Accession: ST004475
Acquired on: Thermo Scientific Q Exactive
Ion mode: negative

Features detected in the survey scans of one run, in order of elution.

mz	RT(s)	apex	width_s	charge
657.999	348	2.3e5	2	-
904.008	348	1.6e5	3	-
264.016	348	7.7e4	4	-
805.028	348	2.0e5	2	-
526.987	348	1.8e5	7	-
140.749	348	7.3e4	6	-
306.197	348	6.1e4	2	-
362.982	349	3.3e5	11	-
809.523	349	3.0e5	11	-
280.978	349	3.0e5	8	-
305.856	349	1.9e5	5	-
674.538	350	3.4e5	3	2
469.349	350	2.5e5	3	-
691.187	350	1.9e5	10	-
635.013	350	8.7e4	5	-
932.025	350	3.2e5	11	-
141.124	350	2.7e5	7	-
632.527	350	2.5e5	10	1
140.009	350	1.8e5	6	-
714.429	350	1.7e5	8	-
282.975	350	7.8e4	6	-
85.595	350	7.7e4	10	-
141.286	350	7.7e4	6	-
537.016	351	3.2e5	11	-
768.522	351	3.2e5	9	-
124.002	351	2.7e5	6	-
82.003	351	2.6e5	2	-
575.996	351	2.1e5	5	-
715.655	351	1.7e5	6	-
897.498	351	3.4e5	15	-
619.020	351	2.8e5	4	-
686.519	351	2.4e5	6	-
633.550	351	2.3e5	6	-
701.023	351	1.8e5	4	-
140.944	351	1.7e5	3	-
757.543	351	8.0e4	4	-
97.026	351	5.7e4	10	-
386.777	352	2.9e5	4	-
82.003	352	2.5e5	7	-
468.697	352	1.6e5	3	-
304.849	352	3.6e5	4	-
891.526	352	2.5e5	6	-
210.000	352	2.2e5	5	-
198.975	352	2.1e5	7	-
447.034	352	2.1e5	4	-
80.925	352	5.7e4	3	-
973.528	353	2.2e5	5	-
444.985	353	2.1e5	4	-
292.011	353	9.6e4	7	-
304.946	353	6.8e4	7	-
932.526	354	2.3e5	6	-
577.549	354	8.2e4	12	-
224.131	354	7.5e4	11	-
463.012	354	3.0e5	18	-
604.014	354	2.6e5	8	-
921.548	354	1.8e5	2	-
304.964	354	8.2e4	8	-
72.072	354	5.6e4	7	-
346.019	355	3.1e5	15	-
973.026	355	3.1e5	11	-
636.043	355	3.1e5	9	-
305.855	355	1.6e5	5	-
374.006	355	7.8e4	4	-
862.004	355	1.8e5	2	-
553.011	356	2.2e5	6	-
645.517	356	1.7e5	4	2
197.043	356	1.7e5	3	-
141.286	356	7.3e4	6	-
687.020	356	5.3e4	7	-
610.069	357	2.5e5	4	-
774.075	357	1.6e5	3	-
986.010	357	1.4e5	8	-
780.000	357	2.6e5	3	-
692.072	357	2.2e5	3	-
141.125	357	1.7e5	4	-
74.024	357	1.6e5	3	-
305.078	357	5.1e4	5	-
129.000	358	1.3e5	3	-
141.235	359	1.1e5	6	-
141.179	359	1.4e5	6	-
141.077	359	1.2e5	11	-
469.352	360	3.0e5	7	-
657.999	360	2.3e5	4	-
82.003	360	1.7e5	6	-
551.443	360	1.5e5	6	-
390.294	360	1.5e5	7	-
697.997	360	2.8e5	8	2
130.060	360	2.2e5	2	-
821.503	360	1.8e5	7	-
904.007	360	1.7e5	4	-
510.024	360	1.6e5	5	-
264.016	360	1.5e5	9	-
657.497	360	1.2e5	3	-
251.070	360	6.1e4	6	-
101.024	361	2.5e5	5	-
417.322	361	2.2e5	104	-
780.000	361	1.7e5	4	2
550.621	361	1.1e5	4	-
140.749	361	9.5e4	8	-
985.507	361	6.1e4	3	-
211.059	361	5.1e4	8	-
113.993	361	4.6e4	10	-
591.024	361	2.6e5	9	-
137.991	361	1.9e5	8	-
862.504	361	1.7e5	4	-
944.005	361	1.2e5	2	2
322.000	361	4.1e4	5	-
118.010	361	3.4e4	9	-
615.995	362	2.6e5	11	2
365.031	362	2.5e5	13	-
259.091	362	2.0e5	4	-
709.978	362	1.1e5	5	-
529.037	362	8.0e4	4	-
545.015	363	2.4e5	8	-
535.291	363	9.8e4	3	-
762.960	363	9.3e4	3	-
126.905	363	2.1e5	4	-
82.003	363	1.4e5	6	-
519.347	363	1.2e5	6	-
529.069	363	1.0e5	3	-
791.980	363	8.5e4	8	-
327.046	363	3.9e4	4	-
116.072	364	3.4e5	11	-
245.043	364	2.6e5	9	-
119.054	364	1.9e5	10	-
739.500	364	1.4e5	9	-
468.707	364	1.2e5	3	-
750.979	364	1.2e5	2	-
926.965	364	1.1e5	6	-
220.991	364	8.9e4	4	-
97.029	364	6.9e4	3	-
131.071	364	6.5e4	7	-
627.975	364	1.3e5	4	-
82.003	364	1.2e5	7	-
447.067	364	1.2e5	3	-
120.020	364	1.1e5	7	-
140.799	364	9.5e4	3	-
709.021	364	7.6e4	3	-
283.028	365	3.1e5	18	-
164.072	365	1.0e5	38	-
140.009	365	8.8e4	6	-
619.019	365	8.5e4	3	-
157.012	365	7.1e4	7	-
479.286	365	7.0e4	7	-
328.984	365	1.7e5	27	-
141.038	365	1.5e5	4	-
122.022	365	1.1e5	7	-
180.041	365	9.5e4	7	-
156.998	365	9.4e4	3	-
778.990	365	6.5e4	2	-
139.077	365	6.4e4	6	-
85.999	366	3.5e5	6	-
137.061	366	1.1e5	3	-
210.038	366	5.5e4	5	-
141.285	366	5.3e4	6	-
352.213	366	1.2e5	5	-
180.038	366	8.5e4	6	-
140.978	366	6.9e4	6	-
194.988	366	6.1e4	8	-
141.090	366	5.6e4	5	-
146.966	367	3.5e5	2	-
73.029	367	2.2e5	7	-
484.040	367	2.1e5	5	-
95.050	367	1.1e5	5	-
141.055	367	6.6e4	11	-
121.014	367	6.3e4	4	-
267.090	367	5.5e4	5	-
303.181	367	5.2e4	10	-
289.129	367	4.9e4	8	-
402.037	368	2.9e5	6	-
265.075	368	2.7e5	7	-
379.197	368	2.7e5	5	-
307.998	368	2.6e5	8	-
472.003	368	1.7e5	8	-
333.155	368	1.7e5	5	-
305.160	368	1.6e5	7	-
566.043	368	1.4e5	6	-
321.155	368	1.4e5	5	-
120.017	368	1.3e5	5	-
163.024	368	1.2e5	4	-
346.260	368	1.0e5	5	-
393.213	368	9.7e4	3	-
137.061	368	8.6e4	5	-
347.171	368	7.5e4	6	-
648.046	368	7.1e4	5	-
301.166	368	6.6e4	5	-
463.255	368	6.1e4	7	-
291.145	368	5.6e4	5	-
137.028	368	5.5e4	6	-
489.270	368	5.3e4	3	-
110.036	368	5.3e4	5	-
475.255	368	5.3e4	5	-
461.239	368	5.2e4	6	-
109.030	368	5.2e4	5	-
181.035	368	5.1e4	6	-
680.957	368	5.1e4	10	-
195.077	368	4.4e4	6	-
359.171	368	4.0e4	6	-
225.994	368	3.5e5	9	-
459.327	368	2.5e5	10	1
259.091	368	2.2e5	3	-
97.066	368	2.1e5	6	-
363.202	368	2.0e5	6	-
437.239	368	1.6e5	6	1
317.160	368	1.5e5	9	-
168.066	368	1.4e5	5	-
238.031	368	1.4e5	6	-
419.228	368	1.4e5	7	-
361.187	368	1.3e5	5	-
259.118	368	1.2e5	7	-
241.108	368	1.2e5	5	-
375.202	368	1.1e5	4	-
215.065	368	1.1e5	2	-
180.957	368	1.1e5	10	-
495.281	368	1.0e5	8	-
224.166	368	9.3e4	10	-
321.192	368	9.0e4	4	-
111.045	368	8.9e4	9	-
449.239	368	8.6e4	3	-
435.223	368	8.5e4	3	-
165.028	368	8.2e4	3	-
403.234	368	8.2e4	5	-
433.244	368	8.0e4	5	-
405.213	368	7.6e4	3	-
377.218	368	7.5e4	3	-
275.150	368	7.4e4	6	-
511.276	368	7.2e4	3	-
451.255	368	6.7e4	3	-
431.228	368	6.6e4	3	-
395.192	368	6.6e4	5	-
450.980	368	6.6e4	13	-
373.187	368	6.5e4	4	-
217.108	368	6.3e4	5	-
535.312	368	6.3e4	3	-
197.049	368	6.0e4	4	-
491.286	368	5.7e4	6	-
151.076	368	5.3e4	7	-
532.982	368	5.2e4	15	-
345.192	368	5.1e4	10	-
459.259	368	5.1e4	4	-
435.259	368	5.1e4	3	-
151.051	368	5.1e4	11	-
337.187	368	5.0e4	4	-
177.092	368	4.9e4	5	-
345.155	368	4.8e4	5	-
447.260	368	4.8e4	5	-
403.264	368	4.7e4	4	-
387.202	368	4.6e4	5	-
283.155	368	4.6e4	7	-
614.986	368	4.6e4	7	-
341.197	368	4.5e4	3	-
377.182	368	4.4e4	4	-
349.187	368	4.3e4	3	-
284.030	368	3.8e4	9	-
311.169	369	2.7e5	4	1
159.002	369	2.4e5	6	-
164.039	369	2.4e5	13	-
246.042	369	2.0e5	3	-
99.045	369	1.9e5	8	-
421.244	369	1.3e5	8	-
477.270	369	1.3e5	5	-
297.153	369	1.2e5	6	-
391.197	369	1.1e5	5	-
453.234	369	1.1e5	3	-
299.150	369	1.0e5	5	-
277.129	369	9.5e4	3	-
193.065	369	9.0e4	13	-
335.171	369	8.1e4	6	-
319.176	369	7.6e4	5	-
244.130	369	6.9e4	2	-
461.275	369	6.7e4	8	-
493.265	369	6.3e4	3	-
249.016	369	6.2e4	3	-
507.280	369	6.1e4	3	-
315.145	369	5.6e4	6	-
553.322	369	5.3e4	3	-
215.115	369	5.0e4	4	-
359.208	369	4.9e4	4	-
196.011	369	4.8e4	4	-
327.181	369	4.8e4	3	-
401.218	369	4.3e4	4	-
303.233	369	4.3e4	10	-
225.113	369	4.2e4	7	-
261.134	369	3.8e4	6	-
257.139	369	3.6e4	7	-
139.040	369	3.5e4	14	-
325.184	369	1.8e5	5	-
188.056	369	9.6e4	6	-
331.176	369	8.8e4	5	-
357.192	369	7.8e4	5	-
239.060	369	7.3e4	6	-
273.134	369	6.8e4	5	-
168.002	369	6.1e4	7	-
417.213	369	6.1e4	9	-
87.020	369	6.0e4	41	-
129.976	369	5.9e4	2	-
153.092	369	5.4e4	5	-
389.218	369	5.1e4	5	-
213.964	369	4.8e4	2	-
375.166	369	4.7e4	3	-
158.909	369	4.4e4	5	-
361.223	369	4.2e4	4	-
124.040	369	4.1e4	19	-
235.181	369	3.8e4	5	-
569.318	369	3.5e4	4	-
303.145	369	3.3e4	5	-
114.936	370	2.9e5	4	-
279.092	370	2.7e5	10	-
130.061	370	1.8e5	78	-
215.051	370	8.4e4	10	-
124.052	370	7.6e4	32	-
152.035	370	5.0e4	12	-
235.974	370	4.4e4	24	-
125.097	370	4.2e4	118	-
120.977	370	3.8e4	15	-
329.160	370	3.8e4	4	-
135.051	370	3.5e4	30	-
166.051	370	3.3e4	4	-
128.045	370	7.4e4	8	-
164.984	370	5.8e4	23	-
82.003	370	5.3e4	3	-
598.954	370	4.3e4	6	-
144.045	371	5.0e4	53	-
316.979	371	3.2e4	10	-
119.976	372	9.1e4	16	-
162.940	372	5.0e4	5	-
230.039	372	1.2e5	8	-
142.075	372	8.2e4	5	-
136.040	372	5.0e4	68	-
112.923	372	4.6e4	20	-
176.984	372	3.7e4	21	-
105.955	373	2.0e5	28	-
148.906	373	1.4e5	3	-
135.045	373	1.1e5	566	-
101.981	373	7.9e4	11	-
164.042	373	6.9e4	20	-
148.970	373	6.8e4	7	-
418.325	373	5.5e4	62	-
196.073	373	4.5e4	39	-
153.056	373	3.2e4	26	-
117.019	373	2.0e5	3	-
99.047	373	6.4e4	47	-
103.025	373	4.9e4	18	-
106.041	373	4.9e4	13	-
285.026	373	3.2e4	4	-
147.963	374	5.0e4	6	-
161.884	374	4.9e4	9	-
165.038	374	1.3e5	21	-
368.977	374	7.0e4	16	-
183.005	374	4.5e4	92	-
77.015	374	3.4e4	6	-
152.919	375	4.3e4	15	-
158.939	376	3.1e5	17	-
246.981	376	1.8e5	51	-
117.929	376	6.3e4	11	-
161.885	376	5.8e4	6	-
434.948	376	4.5e4	11	-
161.936	376	4.2e4	11	-
98.949	376	3.5e4	18	-
88.004	376	1.9e5	22	-
159.887	376	1.6e5	9	-
253.086	376	1.3e5	12	-
124.984	376	8.0e4	8	-
122.025	376	5.7e4	11	-
158.911	376	5.1e4	21	-
142.925	376	4.6e4	8	-
145.971	376	3.5e4	8	-
196.025	376	3.2e4	12	-
119.026	377	7.4e4	3	-
83.001	377	4.8e4	20	-
139.051	377	3.2e4	3	-
160.935	377	3.5e5	15	-
191.020	377	4.6e4	16	-
135.971	378	8.7e4	17	-
182.893	378	3.5e4	8	-
80.917	378	3.5e4	78	-
123.947	379	5.2e4	4	-
112.999	379	4.8e4	12	-
212.093	379	4.4e4	14	-
141.966	379	3.9e4	14	-
271.228	379	3.9e4	50	-
202.026	379	1.6e5	27	-
141.000	379	8.2e4	4	-
114.020	379	6.3e4	188	-
159.030	379	4.8e4	11	-
110.025	380	5.3e4	38	-
139.015	380	3.3e4	32	-
146.065	380	1.8e5	15	-
119.026	381	1.5e5	8	-
159.939	381	1.1e5	15	-
286.974	381	8.7e4	31	-
147.069	381	7.6e4	14	-
352.945	381	5.1e4	20	-
167.044	381	4.3e4	15	-
197.082	381	3.7e4	26	-
169.051	381	3.4e4	188	-
116.072	382	3.6e5	111	-
174.992	382	2.3e5	23	-
99.009	382	1.2e5	12	-
177.077	382	1.2e5	14	-
